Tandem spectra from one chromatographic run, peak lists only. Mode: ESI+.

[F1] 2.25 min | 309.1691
(309.1723,1000);
(99.0444,553);
(109.0650,512);
(125.0962,508);
(123.0805,403);
(95.0496,389);
(85.0653,376);
(107.0870,332);
(127.0753,320);
(149.0980,312);
(93.0703,305);
(135.0804,289);
(111.0807,288);
(165.0910,278);
(153.0908,275);
(95.0860,255);
(97.0662,252);
(293.1418,249);
(125.0598,239);
(291.1627,229);
(81.0704,228);
(145.1011,226);
(121.0649,225);
(121.1013,220);
(105.0713,218);
(119.0856,214);
(161.0959,209);
(99.0807,207);
(133.1029,201);
(211.0755,200);
(163.1139,197);
(137.0598,191);
(212.1179,190);
(131.0856,188);
(139.0754,186);
(205.1252,182)

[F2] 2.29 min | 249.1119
(249.1158,1000);
(175.0649,297);
(131.0856,287);
(99.0444,266);
(85.0653,265);
(129.0700,223);
(191.1067,217);
(159.0802,212);
(149.0960,209);
(145.1012,195);
(189.0910,195);
(109.0651,194);
(83.0860,176);
(111.0807,174);
(187.0753,172);
(173.0960,171);
(175.0986,154);
(231.1403,154);
(189.1272,153);
(105.0702,153);
(175.1141,149);
(107.0858,148);
(121.0649,145);
(171.1167,142);
(143.0856,142);
(123.0805,140);
(171.0802,139);
(161.0960,139);
(213.1145,139);
(133.1012,133);
(93.0703,130);
(119.0857,126);
(135.0822,117);
(95.0495,113);
(204.0678,108);
(95.0859,107)

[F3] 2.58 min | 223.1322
(223.1307,1000);
(99.0444,464);
(207.1376,412);
(123.0805,342);
(109.0650,288);
(119.0856,282);
(95.0495,279);
(205.1220,276);
(149.0959,276);
(125.0961,257);
(107.0857,247);
(161.0959,234);
(165.0908,233);
(121.1028,221);
(163.1115,218);
(95.0859,213);
(205.0494,205);
(137.0960,200);
(145.1010,198);
(207.1014,196);
(147.0822,194);
(93.0703,178);
(105.0702,173);
(97.0651,166);
(81.0704,161);
(179.1067,160);
(167.1065,156);
(133.1028,148);
(135.0821,148);
(85.0652,144);
(147.1166,134);
(137.0597,134);
(189.0908,131);
(121.0649,131);
(111.0806,130);
(189.1271,127)

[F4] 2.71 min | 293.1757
(99.0444,1000);
(109.0651,886);
(95.0860,703);
(149.0961,665);
(123.0805,657);
(93.0703,648);
(135.0804,642);
(107.0858,610);
(165.0909,571);
(127.0755,564);
(95.0495,557);
(119.0857,542);
(127.1118,526);
(81.0704,512);
(133.1029,505);
(97.0663,492);
(105.0714,477);
(111.0807,471);
(125.0962,469);
(157.1012,449);
(145.1030,448);
(167.1066,446);
(159.1169,438);
(131.0855,426);
(125.0598,413);
(209.0955,408);
(153.0931,398);
(109.1014,396);
(121.0650,396);
(175.1143,387);
(171.1166,382);
(85.0653,377);
(189.1301,376);
(147.1168,373);
(83.0497,364);
(137.0978,364)

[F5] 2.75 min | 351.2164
(351.2202,1000);
(99.0444,769);
(109.0651,623);
(125.0962,529);
(95.0495,463);
(123.0820,456);
(107.0858,439);
(149.0961,436);
(93.0703,390);
(133.1010,382);
(153.0909,380);
(135.0804,372);
(167.1066,362);
(333.2112,344);
(85.0653,342);
(95.0869,333);
(183.1039,327);
(145.1010,323);
(125.0597,318);
(293.1791,311);
(119.0857,308);
(137.0961,308);
(165.0909,301);
(97.0652,293);
(195.1041,271);
(111.0806,264);
(127.0770,258);
(121.1013,256);
(105.0702,254);
(209.1166,251);
(205.1224,246);
(139.0754,246);
(189.1271,243);
(81.0712,241);
(121.0648,233);
(159.1189,230)

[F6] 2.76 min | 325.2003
(99.0444,1000);
(325.2040,858);
(109.0650,752);
(95.0496,570);
(123.0806,566);
(107.0858,565);
(125.0962,537);
(93.0703,498);
(137.0597,459);
(95.0860,437);
(133.1011,428);
(149.0959,424);
(135.0804,417);
(153.0909,410);
(177.0909,409);
(97.0652,383);
(111.0807,370);
(163.0753,369);
(165.0909,367);
(119.0857,363);
(85.0653,357);
(145.1011,357);
(121.1013,353);
(81.0704,343);
(163.1115,328);
(83.0497,321);
(137.0960,320);
(127.0755,319);
(121.0649,309);
(151.0753,305);
(101.0600,297);
(161.0959,294);
(109.1014,292);
(181.0493,273);
(289.1840,271);
(151.1115,269)

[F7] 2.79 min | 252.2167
(125.0962,1000);
(235.1327,886);
(175.1116,812);
(99.0444,791);
(93.0703,786);
(107.0858,786);
(133.1029,777);
(123.0805,774);
(217.1222,707);
(85.0653,707);
(109.0650,693);
(95.0859,658);
(105.0702,637);
(119.0857,599);
(135.0804,567);
(147.1168,563);
(207.1620,546);
(189.1274,543);
(81.0704,537);
(111.0807,521);
(95.0495,509);
(157.1011,470);
(193.1220,452);
(149.0961,434);
(169.1221,394);
(89.0602,393);
(109.1027,383);
(121.1013,382);
(121.0649,380);
(153.0909,376);
(131.0856,375);
(97.0652,373);
(113.0599,357);
(176.1151,340);
(126.1011,335);
(151.1136,332)

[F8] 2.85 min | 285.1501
(157.1010,1000);
(93.0703,919);
(107.0858,829);
(163.1116,817);
(95.0859,753);
(159.1167,746);
(97.0651,737);
(133.1012,725);
(181.1222,720);
(85.0653,669);
(81.0704,662);
(97.0110,635);
(119.0857,605);
(105.0701,587);
(121.1013,566);
(109.0650,544);
(249.1887,531);
(131.0856,530);
(145.1011,518);
(251.1274,505);
(141.0368,497);
(125.0598,492);
(111.0265,489);
(269.1384,486);
(191.0913,482);
(99.0267,477);
(109.1015,469);
(95.0496,463);
(147.1168,442);
(111.0807,437);
(123.0806,436);
(125.0961,425);
(175.1117,418);
(127.0753,416);
(127.1117,409);
(99.0443,406)

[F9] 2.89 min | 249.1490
(249.1519,1000);
(163.1115,899);
(99.0444,816);
(145.1011,654);
(231.1378,592);
(191.1063,582);
(123.0805,580);
(105.0702,562);
(109.0650,551);
(133.1011,528);
(189.1272,505);
(173.0960,498);
(131.0855,495);
(135.0804,487);
(107.0858,486);
(121.0649,484);
(93.0703,480);
(175.1141,471);
(233.1568,447);
(85.0653,443);
(125.0962,423);
(149.0960,419);
(119.0857,407);
(171.1167,395);
(81.0704,393);
(147.1167,392);
(95.0495,390);
(157.1011,380);
(95.0859,351);
(88.0761,268);
(233.1213,268);
(97.0652,265);
(143.0854,265);
(111.0807,261);
(161.0960,250);
(91.0556,239)

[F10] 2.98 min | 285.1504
(107.0858,1000);
(95.0859,976);
(157.1010,899);
(81.0704,896);
(123.1169,873);
(93.0703,858);
(159.1167,801);
(254.2110,777);
(133.1012,733);
(105.0701,720);
(131.0855,683);
(123.0805,653);
(119.0856,628);
(97.0652,615);
(121.1013,606);
(145.1011,586);
(109.1014,580);
(85.0653,561);
(95.0495,559);
(109.0650,557);
(99.0444,546);
(97.0110,539);
(111.0806,503);
(135.0805,489);
(147.1167,489);
(249.1503,451);
(191.0912,448);
(79.0555,447);
(171.1165,443);
(125.0962,441);
(231.1379,423);
(85.0289,422);
(175.1142,422);
(121.0650,418);
(207.1376,416);
(127.0754,407)

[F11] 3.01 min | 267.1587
(267.1571,1000);
(99.0444,954);
(231.1377,936);
(125.0961,933);
(249.1520,895);
(191.1065,770);
(145.1010,596);
(109.0650,589);
(107.0858,562);
(189.1272,559);
(171.1165,541);
(233.1534,522);
(123.0805,501);
(173.0960,498);
(93.0703,476);
(131.0855,468);
(149.0960,436);
(209.1201,431);
(95.0859,420);
(135.0803,412);
(119.0857,396);
(167.1066,389);
(105.0701,389);
(133.1011,376);
(81.0704,374);
(95.0495,370);
(97.0652,351);
(85.0653,345);
(147.1167,343);
(213.1272,313);
(249.1157,309);
(121.1012,306);
(111.0807,289);
(175.1116,289);
(185.1321,284);
(89.0601,280)

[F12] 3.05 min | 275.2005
(149.0961,1000);
(135.0805,781);
(93.0704,718);
(147.1168,676);
(107.0859,666);
(99.0444,664);
(119.0857,661);
(123.0805,650);
(109.1015,621);
(109.0651,588);
(239.1066,560);
(133.1012,555);
(95.0860,554);
(81.0704,553);
(197.0961,542);
(105.0703,509);
(159.1168,486);
(121.1012,468);
(135.1169,456);
(125.0598,455);
(157.1032,451);
(125.0962,440);
(131.0856,422);
(145.1011,417);
(211.1117,408);
(95.0496,380);
(189.1275,376);
(137.0960,373);
(199.1481,371);
(169.1010,369);
(117.0700,359);
(129.0699,354);
(145.0650,353);
(85.0653,346);
(171.1169,340);
(175.1116,340)

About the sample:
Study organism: Bike
Instrument: Q Exactive
Study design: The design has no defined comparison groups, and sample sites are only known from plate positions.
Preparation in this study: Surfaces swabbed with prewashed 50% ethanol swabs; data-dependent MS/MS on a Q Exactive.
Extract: 50% ethanol swab
Material: swab of bike, helmet or lock surface
Setting: bike and helmet surfaces
Project: Wide MS Course Human Habitat Group 1
